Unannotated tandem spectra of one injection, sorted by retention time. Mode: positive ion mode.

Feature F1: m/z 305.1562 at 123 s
++++ above 50% of base peak | 305.156
+++ 15-50% | 94.043	137.060
++ 4-15% | 123.043	123.076	135.082	138.064	174.038	188.071	213.094	226.037	242.051	298.829

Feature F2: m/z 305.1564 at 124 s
++++ above 50% of base peak | 305.158
+++ 15-50% | 137.061
++ 4-15% | 99.044	122.040	195.042	213.090	237.905	241.252
+ below 4% | 63.019	94.040	107.048	138.062	153.069	181.062	192.077	193.063	197.066	204.077	207.049	211.886	233.040	255.099

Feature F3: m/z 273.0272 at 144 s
++++ above 50% of base peak | 108.044
+++ 15-50% | 92.050	93.053	156.011
++ 4-15% | 79.023	80.050	83.986	103.139	109.029	109.049	110.051	111.063	116.027	117.028	119.088	135.073	161.070	172.055	203.026
+ below 4% | 91.041	145.054	153.027

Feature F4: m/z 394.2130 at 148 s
++++ above 50% of base peak | 394.213
+++ 15-50% | 125.067	126.030	137.968	147.034	175.054	184.070	190.964	202.110	204.072	220.080	220.104	235.114	243.034	249.138	251.126	269.106	278.140	320.065	337.130	340.265	379.135

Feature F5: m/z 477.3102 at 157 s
++++ above 50% of base peak | 89.061	133.086
+++ 15-50% | 107.052	130.052	131.050	165.054	169.051	177.114	184.073	235.080	267.153	273.110	279.138	280.141	281.137	284.045	296.088	321.081	367.125	382.079	460.287	475.335

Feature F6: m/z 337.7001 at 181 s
++++ above 50% of base peak | 133.085	139.051	145.015	163.028	174.068	181.039	189.051	207.053	225.070	233.071	251.082	252.080	271.135	277.092	279.157	315.160
+++ 15-50% | 134.027	161.054	165.108	179.020	215.054	293.155

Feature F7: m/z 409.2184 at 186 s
++++ above 50% of base peak | 409.219
+++ 15-50% | 407.199
++ 4-15% | 99.046	137.141	140.112	149.101	153.022	159.107	161.061	167.051	187.111	203.142	225.071	245.072	251.088	252.127	255.115	265.138	293.138	349.149	391.175	391.207

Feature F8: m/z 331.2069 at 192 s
++++ above 50% of base peak | 331.208
+++ 15-50% | 99.011	99.078	107.097	109.064	110.040	121.107	123.065	127.117	129.060	143.105	151.084	165.073	166.094	179.007	183.084	201.129	211.077	226.067	229.093	251.110	295.016

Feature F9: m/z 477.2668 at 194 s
++++ above 50% of base peak | 477.267
++ 4-15% | 133.069	133.085	211.076	213.092	220.083	237.091	261.124	279.136	297.148	435.221
+ below 4% | 95.051	107.049	147.080	149.056	197.064	199.075	207.058	219.076	225.090	265.138	298.150

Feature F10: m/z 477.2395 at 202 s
++++ above 50% of base peak | 131.107	133.093	181.065	191.079	477.246
+++ 15-50% | 89.059	135.045	153.054	161.059	179.071	180.074	182.066	207.985	237.089	265.200	268.881	289.135	304.143	327.050	343.188	441.147	455.100

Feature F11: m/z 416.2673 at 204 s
++++ above 50% of base peak | 89.060	119.052	147.047
+++ 15-50% | 75.028	103.021	133.086	163.078	165.060	207.103	251.130
++ 4-15% | 77.006	87.042	101.040	119.016	121.031	121.052	145.068	170.110	175.075	177.112	191.074	252.136

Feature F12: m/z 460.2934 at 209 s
++++ above 50% of base peak | 89.060	119.053	133.086	147.047	163.079	207.104
+++ 15-50% | 77.006	115.075	121.030	145.069	189.095	191.073	233.120	251.130
++ 4-15% | 75.027	148.049	165.058	177.111	190.090	208.106	249.145	425.245

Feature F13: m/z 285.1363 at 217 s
++++ above 50% of base peak | 107.049
+++ 15-50% | 108.053
++ 4-15% | 105.069	123.084	123.121	131.085	133.063	134.059	145.020	147.075	150.058	167.071	179.034	181.040	193.039	197.069	207.054	218.095	231.129	259.085	265.135	277.098

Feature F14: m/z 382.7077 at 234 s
++++ above 50% of base peak | 111.044	155.068	163.115	169.082	171.064	177.112	180.113	186.084	199.093	215.094	216.095	243.117	246.108	259.107	271.146	287.146	307.151	315.178	331.169	340.188	347.174	381.190

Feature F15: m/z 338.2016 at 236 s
++++ above 50% of base peak | 338.201
+++ 15-50% | 87.045	89.062	95.087	97.064	102.072	107.046	109.064	117.072	123.078	129.067	133.084	147.080	165.093	175.109	205.111	217.162	218.099	236.096	250.240	255.038	321.199

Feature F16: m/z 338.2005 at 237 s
++++ above 50% of base peak | 89.063	93.069	97.031	167.072	214.074	338.199
+++ 15-50% | 81.070	95.083	105.075	119.087	161.093	165.951	216.139	219.083	225.158	241.116	249.044	275.203	279.174	291.151	319.188

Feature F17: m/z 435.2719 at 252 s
++++ above 50% of base peak | 435.270
+++ 15-50% | 433.258
++ 4-15% | 81.068	133.061	149.096	153.096	165.092	167.070	181.058	193.121	203.114	211.092	231.136	309.172	313.179	317.169	375.211	377.228	378.228	417.263	419.212	433.221

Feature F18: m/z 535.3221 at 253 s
++++ above 50% of base peak | 535.320
+++ 15-50% | 167.068	533.227	533.299
++ 4-15% | 99.042	149.094	177.056	183.112	215.130	225.110	245.134	335.140	335.183	363.209	409.652	419.202	419.241	461.248	477.240	477.286	517.328	519.322

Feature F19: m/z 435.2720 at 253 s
++++ above 50% of base peak | 435.269
+++ 15-50% | 377.228	391.215	417.260	433.171	433.255
++ 4-15% | 99.044	123.045	151.113	163.049	181.050	187.076	189.125	195.100	209.081	238.083	251.127	314.111	345.216	378.232	415.239	419.236

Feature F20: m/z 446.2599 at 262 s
++++ above 50% of base peak | 167.055
+++ 15-50% | 119.052	149.046	169.036
++ 4-15% | 107.087	125.096	139.114	145.070	147.047	147.082	150.044	151.023	163.080	165.091	168.057	177.110	189.115	195.050	207.103	227.128	245.136	251.128

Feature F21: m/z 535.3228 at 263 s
++++ above 50% of base peak | 535.321
+++ 15-50% | 309.169	419.251	533.270	533.307
++ 4-15% | 79.049	130.098	137.059	139.109	177.050	251.121	271.171	335.182	345.187	379.210	380.167	390.211	419.224	475.265	478.287	492.227	519.325

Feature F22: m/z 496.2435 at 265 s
++++ above 50% of base peak | 496.243
++ 4-15% | 151.106	165.090	493.284
+ below 4% | 97.029	107.086	123.080	133.101	135.078	137.094	139.074	143.088	161.133	183.101	203.071	221.056	231.135	247.137	301.174	321.124	341.146	374.673

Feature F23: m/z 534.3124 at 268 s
++++ above 50% of base peak | 167.056
+++ 15-50% | 89.061	119.053	133.085	147.047	149.045	168.057	169.036	207.106
++ 4-15% | 121.030	150.045	157.088	163.075	177.041	189.096	195.050	233.125	251.128	335.176	349.204	532.294	534.306

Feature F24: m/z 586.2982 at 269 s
++++ above 50% of base peak | 583.293	584.296
++ 4-15% | 586.295
+ below 4% | 125.098	149.096	165.127	167.055	179.109	189.110	215.129	227.127	245.133	367.198	384.703	404.221	475.868	553.286

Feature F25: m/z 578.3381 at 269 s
++++ above 50% of base peak | 167.055
+++ 15-50% | 89.061	119.053	133.086	147.048	149.045	169.034	195.050
++ 4-15% | 120.053	145.069	163.078	164.082	168.055	170.036	177.040	177.110	189.095	193.072	207.105	251.129	282.124	578.338

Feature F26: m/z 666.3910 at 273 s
++++ above 50% of base peak | 167.055
+++ 15-50% | 89.061	119.053	133.086	147.047	149.045	169.034	177.112	195.049	207.104
++ 4-15% | 115.075	151.023	163.078	168.054	177.039	189.095	191.076	193.071	237.099	251.132	281.123	666.389

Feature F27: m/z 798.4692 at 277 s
++++ above 50% of base peak | 167.055
+++ 15-50% | 119.054	133.086	147.047	149.046	163.078	168.057	169.033	177.112	189.095	195.051	207.105	251.130	798.468
++ 4-15% | 89.062	113.063	115.075	134.089	175.060	177.038	191.070	233.122

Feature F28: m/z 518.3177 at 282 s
++++ above 50% of base peak | 125.093	167.055	177.111
+++ 15-50% | 119.084	144.078	149.045	165.128	167.108	169.037	198.071	227.125	233.114	269.168	279.099	283.177	317.139	335.183	347.161	361.233	401.229	503.318	516.273

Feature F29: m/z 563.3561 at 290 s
++++ above 50% of base peak | 563.354
+++ 15-50% | 447.269	561.342
++ 4-15% | 125.056	133.079	157.091	167.109	181.060	191.064	227.128	245.137	265.178	323.187	335.184	337.175	358.134	363.218	371.193	445.248	448.271	505.321	507.301

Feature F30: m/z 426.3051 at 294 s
++++ above 50% of base peak | 171.138
++ 4-15% | 93.072	99.040	107.083	109.066	109.097	125.097	133.100	139.072	146.053	167.107	171.103	172.138	191.103	193.122	197.133	205.123	241.200	243.187	319.229	335.210	409.185

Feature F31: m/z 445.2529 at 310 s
++++ above 50% of base peak | 167.054
+++ 15-50% | 119.054	149.047	169.036	195.050
++ 4-15% | 75.029	103.018	115.056	127.078	133.085	141.037	147.045	149.028	151.025	163.069	165.096	168.038	170.045	177.045	189.034	193.070	195.140

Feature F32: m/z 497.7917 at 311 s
++++ above 50% of base peak | 119.053	167.055
+++ 15-50% | 89.060	133.085	145.067	147.046	149.044	163.079	168.055	169.034	175.061	177.111	193.070	195.051	207.107	465.251
++ 4-15% | 115.078	165.056	177.041	191.073	194.067	196.050

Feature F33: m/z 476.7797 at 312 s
++++ above 50% of base peak | 167.055
+++ 15-50% | 83.087	119.048	125.096	147.051	149.046	168.054	169.035	189.111	195.051	227.126
++ 4-15% | 89.062	116.074	133.018	190.114	227.100	233.068	237.095	245.137	251.077	437.242	443.267

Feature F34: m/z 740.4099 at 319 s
++++ above 50% of base peak | 133.086	147.047	207.105	223.063	225.042
+++ 15-50% | 89.060	119.053	145.068	159.102	163.079	177.112	189.095	233.121	251.130	557.337	740.407
++ 4-15% | 191.073	208.105	221.139	227.026	251.059	295.158

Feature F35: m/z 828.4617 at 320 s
++++ above 50% of base peak | 133.086	147.047	223.062	225.044	828.459
+++ 15-50% | 87.045	89.061	119.051	145.067	148.049	159.104	163.078	177.112	189.095	190.094	207.104	226.041	227.020	233.120	251.133	295.158	645.383

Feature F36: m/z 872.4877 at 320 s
++++ above 50% of base peak | 119.053	133.086	147.047	207.104	223.063	872.487
+++ 15-50% | 89.060	145.069	149.045	159.103	163.079	165.058	175.094	177.114	189.093	221.138	225.043	227.041	233.119	251.130	295.156	647.373

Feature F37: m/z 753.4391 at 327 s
++++ above 50% of base peak | 753.439
+++ 15-50% | 111.078	189.115	333.198	751.409
++ 4-15% | 163.110	184.074	191.139	219.136	227.127	233.159	275.095	277.087	328.179	335.180	345.143	397.232	421.229	435.236	565.324	579.354	580.347

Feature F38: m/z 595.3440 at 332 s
++++ above 50% of base peak | 595.345
+++ 15-50% | 97.106	133.102	209.115	211.098	275.120	435.235	593.336
++ 4-15% | 95.048	125.096	147.122	177.121	191.101	197.080	225.146	263.122	384.161	395.207	407.243	409.220	410.229	436.236

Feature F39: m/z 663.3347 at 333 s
++++ above 50% of base peak | 663.335
+++ 15-50% | 249.109	437.217	475.228
++ 4-15% | 125.096	175.146	184.072	211.092	227.129	245.152	250.109	399.235	661.352	661.398
+ below 4% | 135.117	228.127	231.099	249.146	267.213	421.224	438.219	476.226

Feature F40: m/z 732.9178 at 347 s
++++ above 50% of base peak | 133.086	177.111
+++ 15-50% | 89.060	119.052	138.088	145.068	147.047	163.079	167.054	188.102	207.103	221.140	225.042	251.130	283.173	578.297	715.373
++ 4-15% | 195.051	223.064	231.142	265.164	383.208

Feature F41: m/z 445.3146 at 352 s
++++ above 50% of base peak | 443.205	445.313
+++ 15-50% | 142.942	195.056	227.130
++ 4-15% | 123.080	129.066	133.088	137.057	149.131	155.086	160.065	163.111	168.111	179.119	187.147	217.121	258.168	325.274	330.119	333.187	395.330

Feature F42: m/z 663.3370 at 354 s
++++ above 50% of base peak | 663.336
++ 4-15% | 125.096	135.117	167.106	173.136	184.070	241.141	250.155	328.240	333.216	338.266	339.154	349.203	349.234	451.323	461.283	543.390	562.401	591.358	660.376	661.358	661.426

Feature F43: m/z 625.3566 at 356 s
++++ above 50% of base peak | 622.029	625.356
+++ 15-50% | 623.031
++ 4-15% | 125.096	137.096	183.102	227.130	239.123	393.976	409.218	415.974	437.253	455.987	465.241	475.998	540.002	541.008	558.019	605.422	622.326	623.367	623.414

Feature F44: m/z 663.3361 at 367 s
++++ above 50% of base peak | 663.336
++ 4-15% | 97.102	184.074	227.127	227.202	543.382	661.395
+ below 4% | 135.116	173.116	189.088	189.114	191.151	193.132	207.138	213.104	231.124	275.197	321.246	367.286	537.302	561.380	562.403

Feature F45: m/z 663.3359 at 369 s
++++ above 50% of base peak | 663.336
++ 4-15% | 151.112	181.051	184.075	227.124	307.186	543.384	660.396	661.384
+ below 4% | 97.105	191.110	227.204	245.146	264.131	271.168	299.159	309.281	325.202	343.177	385.219	505.330	517.775

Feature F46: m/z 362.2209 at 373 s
++++ above 50% of base peak | 129.018
+++ 15-50% | 111.008
++ 4-15% | 130.020	139.005	139.056	143.062	147.118	157.015	161.068	163.034	174.073	185.083	196.089	227.200	232.074	241.110	249.120	251.086	262.122	274.164	277.101	330.669

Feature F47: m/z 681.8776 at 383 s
++++ above 50% of base peak | 133.086
+++ 15-50% | 89.060	115.075	119.053	134.090	145.068	147.047	159.101	163.080	177.112	187.116	207.104	210.118	221.138	223.063	225.043	251.129	283.175	299.062	679.418
++ 4-15% | 165.057	251.059

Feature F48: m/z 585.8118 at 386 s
++++ above 50% of base peak | 119.053	133.086	225.043
+++ 15-50% | 89.061	115.076	134.091	145.068	147.047	163.078	177.111	189.097	207.102	223.063	226.043	251.062	283.172	501.373
++ 4-15% | 191.072	208.106	253.140	437.233	583.344

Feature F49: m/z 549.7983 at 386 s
++++ above 50% of base peak | 89.061	119.053	133.086	147.047	207.104	225.043
+++ 15-50% | 145.068	163.079	167.055	177.112	189.092	223.063	226.044	251.129	299.062	525.232
++ 4-15% | 77.007	149.044	191.072	233.116

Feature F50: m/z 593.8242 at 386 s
++++ above 50% of base peak | 89.060	119.052	133.086	147.048	163.078	207.105	223.062	225.043
+++ 15-50% | 145.068	159.106	165.058	177.110	239.146	251.138	277.142	283.258	287.146	299.058	437.225	525.229	525.269	591.378

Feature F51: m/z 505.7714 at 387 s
++++ above 50% of base peak | 89.060	119.054	133.086	147.048	163.078	225.042	309.279
+++ 15-50% | 145.068	167.057	177.113	207.106	223.066	251.061	251.130	287.147	299.058	310.288	503.335

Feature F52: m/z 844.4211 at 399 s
++++ above 50% of base peak | 119.053	133.086	147.047	163.079	207.104	251.130
+++ 15-50% | 89.060	159.102	177.112	189.094	355.069	356.072	471.259	513.309	844.419
++ 4-15% | 145.067	191.072	233.118	285.009	295.156	299.060	371.101

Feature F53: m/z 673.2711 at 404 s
++++ above 50% of base peak | 673.271
++ 4-15% | 95.085	137.132	227.126	590.430	623.438
+ below 4% | 93.069	95.048	109.100	139.079	151.116	173.083	175.149	177.092	185.097	203.149	311.253	381.235	435.235	503.309	637.426	671.411

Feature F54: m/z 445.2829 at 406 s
++++ above 50% of base peak | 443.333
++ 4-15% | 255.230	309.279	310.280
+ below 4% | 95.087	105.069	109.102	111.049	135.011	145.106	151.089	161.124	169.155	173.099	175.062	192.185	237.110	241.147	279.156	311.283	323.290	443.189

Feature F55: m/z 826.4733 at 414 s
++++ above 50% of base peak | 89.060	133.086	177.113	207.104
+++ 15-50% | 119.053	145.067	147.049	159.101	163.079	165.057	178.118	189.092	208.110	221.138	227.199	251.130	283.178	299.063	300.064
++ 4-15% | 115.077	231.141	301.057

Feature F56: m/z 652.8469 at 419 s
++++ above 50% of base peak | 89.061	119.053	133.086	147.047	163.078	207.104	299.061
+++ 15-50% | 145.068	167.055	177.112	189.094	195.050	221.137	251.131	281.050	300.061
++ 4-15% | 203.099	225.042	283.174	295.156	297.082	643.277

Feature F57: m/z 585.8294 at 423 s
++++ above 50% of base peak | 89.060	119.052	133.086	147.047	163.078	299.061
+++ 15-50% | 145.067	149.044	167.056	177.113	189.093	195.050	207.105	225.044	251.130	281.050	300.062
++ 4-15% | 233.120	301.060

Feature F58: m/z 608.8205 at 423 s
++++ above 50% of base peak | 89.060	119.052	133.086	147.047	299.060
+++ 15-50% | 145.068	163.079	165.056	167.055	177.112	195.049	202.108	207.104	208.107	225.044	251.131	301.059
++ 4-15% | 189.094	295.159	297.078	300.064	511.183

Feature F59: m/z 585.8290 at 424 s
++++ above 50% of base peak | 89.060	119.052	133.086	147.048	163.078	299.061
+++ 15-50% | 145.068	149.046	167.055	177.112	191.075	195.052	207.104	208.109	225.042	251.129	277.212	281.050	300.061	301.058	333.147	539.194

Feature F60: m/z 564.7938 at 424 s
++++ above 50% of base peak | 89.060	119.052	133.086	147.046	207.105	299.061
+++ 15-50% | 145.067	149.045	163.078	167.057	177.112	195.051	225.041	251.129	281.049	301.058
++ 4-15% | 121.031	165.057	239.092	300.060	311.163

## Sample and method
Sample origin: Homo sapiens
MS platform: maXis
Time: clinic visit
Extract: methanol 100%
Method: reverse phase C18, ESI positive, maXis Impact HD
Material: hand skin swab
Side: Left
Clinical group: transplant recipients, chronic illness
Treatment: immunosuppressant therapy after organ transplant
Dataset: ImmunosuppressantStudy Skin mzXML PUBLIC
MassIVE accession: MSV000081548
